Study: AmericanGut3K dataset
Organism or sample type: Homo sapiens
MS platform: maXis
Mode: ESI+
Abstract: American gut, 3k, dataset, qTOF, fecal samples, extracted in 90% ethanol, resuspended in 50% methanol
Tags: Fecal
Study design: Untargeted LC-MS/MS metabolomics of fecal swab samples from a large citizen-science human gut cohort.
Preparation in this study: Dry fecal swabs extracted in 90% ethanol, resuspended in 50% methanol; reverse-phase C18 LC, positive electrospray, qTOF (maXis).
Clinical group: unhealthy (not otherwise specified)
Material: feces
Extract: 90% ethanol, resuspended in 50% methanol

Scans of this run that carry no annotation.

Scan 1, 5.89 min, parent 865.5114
strong (>30%): 865.5103
medium (5-30%): 171.1387 172.1424 177.1111 215.1276 861.5660
weak (<5%): 88.0484 99.0459 102.0663 121.0636 133.0838 142.9523 217.1310 259.1561 349.2030 353.2120 366.2294 371.1592 380.1357 435.2155 511.2775 517.7814 547.3551 572.6096 610.3251 676.3431 740.7800 763.5315 781.5536 812.8456 820.5062 859.4742 862.4645 862.5256 863.4626 863.5418

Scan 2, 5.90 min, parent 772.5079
strong (>30%): 117.0892 171.1375 215.1280 772.4983
medium (5-30%): 89.0602 133.0845 172.1367 175.1379 185.1353 197.1170 216.1283 233.1749 234.1755 245.2117 259.1527 281.2408 285.1675 291.2079 297.2371 303.1767 327.2407 430.2194 619.4294 637.3417 768.3542 768.4843 769.3530 769.3988 769.4742
weak (<5%): 135.1170 269.2031 292.2293 308.2112 310.0999 768.9852 770.3950

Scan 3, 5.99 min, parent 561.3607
strong (>30%): 561.3610
medium (5-30%): 558.3307 558.3737 559.3369 559.3721
weak (<5%): 89.0583 91.0507 93.0691 118.0959 124.0841 131.0683 133.0884 135.1782 137.0220 171.0145 171.1366 173.1359 177.1305 177.1677 190.1212 215.1882 219.1216 221.1209 233.1945 253.1471 255.2353 270.1800 320.7721 329.1273 353.1658 370.2336 395.2357 435.1534 445.2604 473.2653 557.7593

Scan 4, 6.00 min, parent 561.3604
strong (>30%): 561.3618
medium (5-30%): 558.3322 559.3804
weak (<5%): 89.0518 121.0481 133.0847 151.0665 188.1001 196.9266 197.0249 199.1254 200.1708 203.1475 225.0652 230.1737 231.0889 243.1594 247.2079 249.0463 270.1449 277.0905 373.4146 375.2052 408.2043 438.2353 439.2883 444.2191 497.3390 498.2967 502.2568 510.3479 512.3531 512.9592 541.4158 557.4254 559.3292

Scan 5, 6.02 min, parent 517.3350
strong (>30%): 517.3345
medium (5-30%): 89.0577 119.0842 133.0824 161.0919 177.1093 221.1357 223.0602 223.1959 243.2136 331.8726 397.1194 397.2754 449.1103 451.2407 514.3049 514.3462 515.2963 515.3511 515.4022
weak (<5%): 80.0528 87.0431 121.1041 122.0626 161.1278 188.1019 221.1811 275.1793 275.1990 277.2052 280.2645 381.2574 452.1752 467.1735 469.1991 475.1522

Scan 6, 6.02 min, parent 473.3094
strong (>30%): 473.3157
medium (5-30%): 156.1173 181.1642 192.0963 194.8873 197.0753 227.1955 249.0658 259.1635 277.2310 281.1029 288.1918 292.1747 294.1548 303.0424 306.1359 330.2144 337.2327 351.1223 374.1107 422.3010 424.2664 431.1610 459.3029 460.4211 466.8296 470.3180 471.1399 471.3252
weak (<5%): 199.1184 299.1508 385.1816 436.1973

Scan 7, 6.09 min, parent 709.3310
strong (>30%): 707.4114 709.3364
medium (5-30%): 89.0587 133.0840 171.1392 175.0732 177.1134 178.1247 211.1358 214.1541 215.1335 225.2273 251.0993 253.1440 271.0412 297.2393 314.2130 341.2490 453.3650 469.2523 527.3450 549.2712 559.3466 610.0097 619.3846 633.4487 647.4033 649.2953 650.3314 666.3787 689.1582 705.4103 705.4742 706.4459 707.5170 707.7441

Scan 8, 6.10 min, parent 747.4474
strong (>30%): 133.0840 385.1769 747.4505
medium (5-30%): 89.0587 171.1403 177.1002 178.1177 181.1285 199.1630 214.1476 227.1977 229.1432 233.1878 241.1592 241.2615 245.1661 265.1412 332.1670 351.9617 386.1741 386.2769 387.1653 387.1867 463.3144 468.7888 568.3599 633.3214 636.3626 637.8524 639.8658 693.3290 729.9521 743.5002 744.4275 745.4225 745.4783

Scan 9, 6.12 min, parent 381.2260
strong (>30%): 381.2268
medium (5-30%): 95.0432 121.0663 133.9703 177.0184 185.0271 245.2359 262.1839 299.2957 305.1923 321.2018 322.2087 326.2341 336.2569 341.2161 343.2088 359.2156 379.2237
weak (<5%): 325.2361

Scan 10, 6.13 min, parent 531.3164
strong (>30%): 531.3111
medium (5-30%): 529.3367
weak (<5%): 80.0567 89.0591 117.0973 122.0637 133.0863 153.1260 161.1308 169.0358 177.1143 199.1665 201.1766 209.0830 210.1171 221.1390 223.1040 227.1971 228.2092 229.1960 230.1981 261.1280 263.1956 311.2025 343.2009 404.7520 427.2158 428.7551 429.2419 443.2454 457.2949 461.8297 490.8006 499.2859 528.3077 528.8063

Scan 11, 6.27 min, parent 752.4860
strong (>30%): 752.4852
weak (<5%): 227.2007 551.3044

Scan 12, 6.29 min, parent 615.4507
strong (>30%): 227.2005
medium (5-30%): 133.0853 228.2038 597.4214 615.4504
weak (<5%): 89.0596 598.4256

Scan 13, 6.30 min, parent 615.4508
strong (>30%): 227.2007
medium (5-30%): 228.2039 597.4210 598.4249 615.4508
weak (<5%): 89.0598 133.0855

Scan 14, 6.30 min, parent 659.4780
strong (>30%): 227.2006
medium (5-30%): 89.0598 133.0855 228.2042 641.4484 659.4771
weak (<5%): 642.4506

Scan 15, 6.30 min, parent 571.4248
strong (>30%): 227.2007
medium (5-30%): 228.2039 553.3948 571.4233
weak (<5%): 89.0598 133.0860 554.3973

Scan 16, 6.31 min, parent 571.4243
strong (>30%): 227.2007
medium (5-30%): 228.2042 553.3948 554.3973 571.4252
weak (<5%): 89.0597 133.0859

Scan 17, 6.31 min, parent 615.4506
strong (>30%): 227.2007
medium (5-30%): 228.2039 597.4203 615.4517
weak (<5%): 89.0597 133.0857 598.4259

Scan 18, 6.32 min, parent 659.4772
strong (>30%): 227.2008
medium (5-30%): 89.0595 133.0857 228.2039 641.4479 659.4781
weak (<5%): 642.4489

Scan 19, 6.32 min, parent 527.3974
strong (>30%): 227.2006
medium (5-30%): 228.2040 509.3690 527.3992
weak (<5%): 133.0854 510.3714

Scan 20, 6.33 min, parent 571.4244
strong (>30%): 227.2007
medium (5-30%): 228.2044 553.3952 554.3988 571.4254
weak (<5%): 89.0595 133.0857

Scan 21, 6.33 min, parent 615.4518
strong (>30%): 227.2005
medium (5-30%): 228.2042 597.4220 598.4249 615.4515
weak (<5%): 89.0594 133.0861

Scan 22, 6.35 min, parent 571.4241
strong (>30%): 227.2007
medium (5-30%): 228.2041 553.3950 554.3975 571.4247
weak (<5%): 89.0595 133.0856

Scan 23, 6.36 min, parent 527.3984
strong (>30%): 227.2005
medium (5-30%): 228.2038 509.3691 510.3710 527.3980
weak (<5%): 133.0853

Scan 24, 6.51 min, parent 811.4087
strong (>30%): 809.4352 811.4167
medium (5-30%): 87.0432 197.1350 201.1646 511.2967 512.2923 569.3367 571.3204 629.3658 631.3520 632.3370 691.3691 749.4138 751.3937 793.1273 807.4470 807.5096 807.5400 807.9916 808.1276 808.4592 808.5466 809.5345
weak (<5%): 117.0678 147.0797 228.1833 229.0890 393.2136 572.3262 586.3207 689.3825 750.4178 763.7059 765.9982 807.8188

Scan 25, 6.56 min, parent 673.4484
strong (>30%): 673.4453
medium (5-30%): 135.1154 309.2901 325.2689 670.4418 671.4277
weak (<5%): 87.0409 115.0774 120.0089 177.1092 183.1451 199.1131 221.1407 227.2036 254.1400 255.2336 261.2226 276.1541 304.2449 310.2793 330.7386 375.1615 403.2516 407.2057 412.1965 424.0053 458.4141 610.3588 613.3431 622.2339 646.9634 669.4941 669.9766 670.5006 671.4980 671.7459

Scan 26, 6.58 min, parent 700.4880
strong (>30%): 143.1052 171.1391 227.1994 241.2166 697.3892 700.4825
medium (5-30%): 99.0844 126.9036 134.0899 145.0615 157.1221 171.1169 185.1327 197.1180 238.1729 241.1839 243.0010 282.6951 283.2650 284.2445 300.1819 343.2354 343.2665 353.2064 399.2513 401.2975 457.3018 521.3565 637.3393 666.8201 696.9191 697.3135 697.4689 697.9230 698.3786 698.4544

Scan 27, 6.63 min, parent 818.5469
strong (>30%): 227.1999 818.5538
medium (5-30%): 87.0458 133.0850 161.0783 185.1263 187.1491 189.1700 199.1384 199.1710 227.1515 228.2016 229.1440 230.1592 265.1695 287.1489 325.2687 381.2807 451.2467 516.3039 519.3251 523.2943 527.8145 612.5654 625.3357 629.6179 650.1671 741.0839 745.5420 763.3847 785.0037 808.4499 814.5059 814.5416 815.5577 816.5861

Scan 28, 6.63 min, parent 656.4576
strong (>30%): 143.1050 171.1373 227.1978 241.2157 653.3953 656.4498
medium (5-30%): 127.0707 133.0860 144.1094 146.0928 149.0958 172.1386 173.0856 221.1409 228.2014 265.1625 279.1937 283.1795 291.1642 309.2839 333.1817 369.7551 440.2450 534.3056 537.7009 538.3442 582.8972 609.8940 637.3952 652.4919 653.3359 653.9200 654.3224 654.3776 654.4421 654.8969

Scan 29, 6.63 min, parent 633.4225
strong (>30%): 633.4202
medium (5-30%): 133.0838 201.1629 221.1424 305.6730 316.2874 333.1538 557.3324 561.2142 630.4210 630.4785 631.4167 631.8782
weak (<5%): 80.0549 143.0829 166.0869 170.1443 179.1872 188.0992 215.1324 241.1613 273.1844 283.2650 293.2205 337.6736 341.2852 345.1563 437.2451 497.3205 520.6391 533.0928 555.3484 569.2531 629.4154 630.3566 630.8039

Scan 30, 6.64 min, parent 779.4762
strong (>30%): 779.4786
medium (5-30%): 227.2016 775.4752 775.5306 776.4763 776.5133 777.4936
weak (<5%): 89.0595 165.0858 219.1261 228.2059 229.1971 263.1641 265.1573 277.1552 283.1196 283.2589 325.2668 333.1996 352.7653 370.1361 379.0312 464.2508 535.3175 567.3068 585.3187 661.3619 678.5017 696.4539 712.4644 721.3712 723.3994 730.8909 733.4800 773.9179 776.9538

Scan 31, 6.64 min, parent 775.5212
strong (>30%): 227.2014
medium (5-30%): 117.0547 133.0837 228.2051 253.2171 772.9306
weak (<5%): 89.0599 205.1101 248.2234 283.2585 768.4395

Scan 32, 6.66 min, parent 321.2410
strong (>30%): 321.2419
medium (5-30%): 98.1072 107.0833 121.1045 131.0865 149.0336 151.0955 178.0918 205.0519 243.8970 264.1664 265.0289 265.1281
weak (<5%): 319.2971

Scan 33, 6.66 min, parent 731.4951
strong (>30%): 227.2004
medium (5-30%): 133.0880 228.2069 253.2199
weak (<5%): 177.1110 177.1654 255.2331 283.2602 311.2882 677.4512 728.3845 729.4248 729.5302 729.9366

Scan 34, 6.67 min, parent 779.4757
strong (>30%): 779.4777
medium (5-30%): 119.0862 133.0857 227.2015 228.2010 775.4856 775.5240 776.4844 776.5337 777.4913
weak (<5%): 115.0700 155.0979 159.1135 177.1140 209.1629 213.1671 229.2085 298.1679 325.2823 367.1147 400.2976 407.1932 518.2975 559.2918 573.3727 577.2747 718.4773 719.4067 723.3881 724.1160 749.8027 771.9691 776.4374 776.7335 777.0113 777.1519

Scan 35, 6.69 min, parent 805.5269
strong (>30%): 805.5282
medium (5-30%): 227.1987 801.5860
weak (<5%): 89.0595 133.0842 137.1019 147.1182 166.0903 173.1262 183.1394 185.1308 201.1679 326.2772 343.2295 435.2133 449.3126 451.2814 507.2712 510.3226 629.3641 642.8416 669.3748 681.3809 685.8898 689.3912 721.9525 729.3946 750.4344 766.5266 794.3265 801.4435 801.4965 802.5096 802.5880 803.4453 803.6072

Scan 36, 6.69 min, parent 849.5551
strong (>30%): 849.5537
weak (<5%): 89.0587 133.0897 135.1193 170.0886 173.1126 177.1348 207.0542 210.1259 227.1980 228.2043 340.7247 389.2938 455.3303 463.2599 491.3172 516.3095 529.3500 551.3361 567.4504 671.3696 701.5245 731.4097 732.9226 735.4586 767.3844 791.4291 792.4310 815.4942 842.5087 845.6158 846.5529 846.5985 847.4550 847.5316 847.6020

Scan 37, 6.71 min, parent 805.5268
strong (>30%): 805.5301
medium (5-30%): 801.5734
weak (<5%): 91.0759 121.0998 133.0978 147.1182 197.1304 199.1338 216.1113 227.1923 239.1743 279.2119 294.2458 308.2686 309.2620 325.2738 326.2769 370.2893 435.2248 504.2316 507.2876 615.3464 691.3855 691.4477 744.4568 751.4327 784.5365 799.9502 801.5112 801.7764 802.5259 802.5698 803.5062 803.5469 803.5839 803.9832

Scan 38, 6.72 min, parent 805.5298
strong (>30%): 805.5254
medium (5-30%): 325.2695 749.4175 801.5729
weak (<5%): 89.0621 133.0841 155.0801 221.1123 227.1779 250.1590 255.2105 277.2083 280.1623 302.9485 326.2992 338.2170 343.2036 359.2184 359.8653 369.0526 369.2841 451.2926 510.3214 517.2247 541.4059 544.2364 547.3612 660.3447 670.5226 685.4041 687.3796 749.4598 801.4658 802.5400 802.5765 803.4542

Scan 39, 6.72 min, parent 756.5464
strong (>30%): 307.2633 325.2746 753.4048 754.4159 756.5460
medium (5-30%): 81.0763 89.0582 121.1045 131.0894 133.0831 171.1292 174.1324 177.1092 199.1314 215.1825 221.1451 227.2018 255.2366 308.2730 309.2811 326.2792 332.2480 343.2245 394.0430 405.8989 437.9364 441.3644 453.3102 463.2566 495.2681 513.3204 633.3520 676.4622 693.3832 739.5165 754.1211

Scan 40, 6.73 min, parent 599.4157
strong (>30%): 227.2009
medium (5-30%): 228.2041 255.2324 599.4154
weak (<5%): 133.0866
